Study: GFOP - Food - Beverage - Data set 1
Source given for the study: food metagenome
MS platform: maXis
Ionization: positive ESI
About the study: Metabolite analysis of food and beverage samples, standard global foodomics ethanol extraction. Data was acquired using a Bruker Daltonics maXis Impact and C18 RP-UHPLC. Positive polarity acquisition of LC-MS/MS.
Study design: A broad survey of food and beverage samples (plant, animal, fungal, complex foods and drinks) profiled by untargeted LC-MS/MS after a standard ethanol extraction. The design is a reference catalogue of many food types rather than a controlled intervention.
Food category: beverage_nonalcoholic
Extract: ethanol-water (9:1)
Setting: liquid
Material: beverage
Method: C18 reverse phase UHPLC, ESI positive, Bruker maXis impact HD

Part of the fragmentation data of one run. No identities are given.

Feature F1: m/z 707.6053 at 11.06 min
strong (>30%): 707.606
medium (5-30%): 601.515 409.331 407.317
weak (<5%): 705.566 705.474 433.339 429.297 411.343 410.343 121.101

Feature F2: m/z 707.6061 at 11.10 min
strong (>30%): 707.607
medium (5-30%): 705.586 602.524 601.522 411.345 409.333 407.314
weak (<5%): 623.505 573.490 495.263 433.334 410.333 261.220 184.076

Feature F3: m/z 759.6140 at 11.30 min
strong (>30%): 759.613
medium (5-30%): 757.600 531.402 321.243
weak (<5%): 757.041 621.547 619.527 615.491 587.469 565.485 532.402 504.375 503.372 322.246 293.207 184.073 155.146

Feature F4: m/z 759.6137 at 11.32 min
strong (>30%): 759.611
medium (5-30%): 757.598 587.460 531.402 321.240
weak (<5%): 620.526 615.501 532.403 503.374 440.388 322.245 293.212

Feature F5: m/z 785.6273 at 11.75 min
strong (>30%): 785.627
medium (5-30%): 647.521 529.392 319.225 125.081 124.086
weak (<5%): 783.623 699.556 648.528 614.480 613.482 607.386 467.418

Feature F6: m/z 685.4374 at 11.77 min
strong (>30%): 685.437

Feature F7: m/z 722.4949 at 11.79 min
strong (>30%): 685.436
medium (5-30%): 686.441 663.456 607.391 551.329 495.267
weak (<5%): 664.460 608.396 552.335 496.271

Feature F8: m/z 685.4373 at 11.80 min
strong (>30%): 685.437

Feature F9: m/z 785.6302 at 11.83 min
strong (>30%): 785.630
medium (5-30%): 783.612 529.386 319.224 124.087
weak (<5%): 699.554 663.458 648.533 647.530 614.487 613.478 608.393 585.448 557.419 467.417 320.230 184.072 125.079 123.093

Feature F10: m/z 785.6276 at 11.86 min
strong (>30%): 785.628
medium (5-30%): 529.385 319.226 124.087
weak (<5%): 783.693 783.611 725.586 700.553 699.555 615.493 614.482 613.487 557.420 530.388 504.371 467.411 320.230 279.231 125.086 123.093

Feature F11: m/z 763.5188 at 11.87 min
strong (>30%): 761.626 101.071
medium (5-30%): 760.622 699.557 533.422
weak (<5%): 700.554 493.404 467.418 465.387 323.250

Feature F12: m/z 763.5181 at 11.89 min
strong (>30%): 761.628 101.071
medium (5-30%): 760.620 700.562 699.557 467.411
weak (<5%): 164.009

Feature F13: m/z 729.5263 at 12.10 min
strong (>30%): 686.435 685.438 662.544 661.537
medium (5-30%): 687.436 663.548 495.445 467.411 439.378 433.333 411.348 383.319
weak (<5%): 573.502 489.387 461.368 405.300

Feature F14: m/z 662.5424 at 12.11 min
strong (>30%): 662.541
medium (5-30%): 551.327 495.264 489.396 468.419 467.409 461.364 439.378 433.333 411.349 405.299 384.318 383.317 311.293 155.146
weak (<5%): 607.395 495.436

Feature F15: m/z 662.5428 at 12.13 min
strong (>30%): 662.542
medium (5-30%): 495.446 495.268 489.392 468.414 467.408 461.361 439.382 433.333 411.346 405.300 384.321 383.311 183.175 155.143 127.114
weak (<5%): 607.389 551.323 412.352 406.303 311.293 95.085

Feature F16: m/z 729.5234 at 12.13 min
strong (>30%): 685.437 662.539 661.537
medium (5-30%): 687.442 686.445 573.488 467.414
weak (<5%): 663.544 489.390 468.423 411.349 405.299 183.175

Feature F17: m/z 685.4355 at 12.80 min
strong (>30%): 685.438
weak (<5%): 685.523

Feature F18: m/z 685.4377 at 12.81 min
strong (>30%): 685.436
weak (<5%): 409.334

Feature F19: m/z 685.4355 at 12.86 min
strong (>30%): 685.434
weak (<5%): 383.312

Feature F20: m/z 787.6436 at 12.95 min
strong (>30%): 787.642
medium (5-30%): 785.633 321.241
weak (<5%): 702.568 701.562 616.501 615.500 587.471 532.408 531.402 503.364 322.241 124.090

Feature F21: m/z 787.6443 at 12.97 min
strong (>30%): 787.642
medium (5-30%): 785.620 531.403 321.237
weak (<5%): 701.569 616.506 615.501 587.467 532.397 509.418 503.374 467.412 322.240 124.088
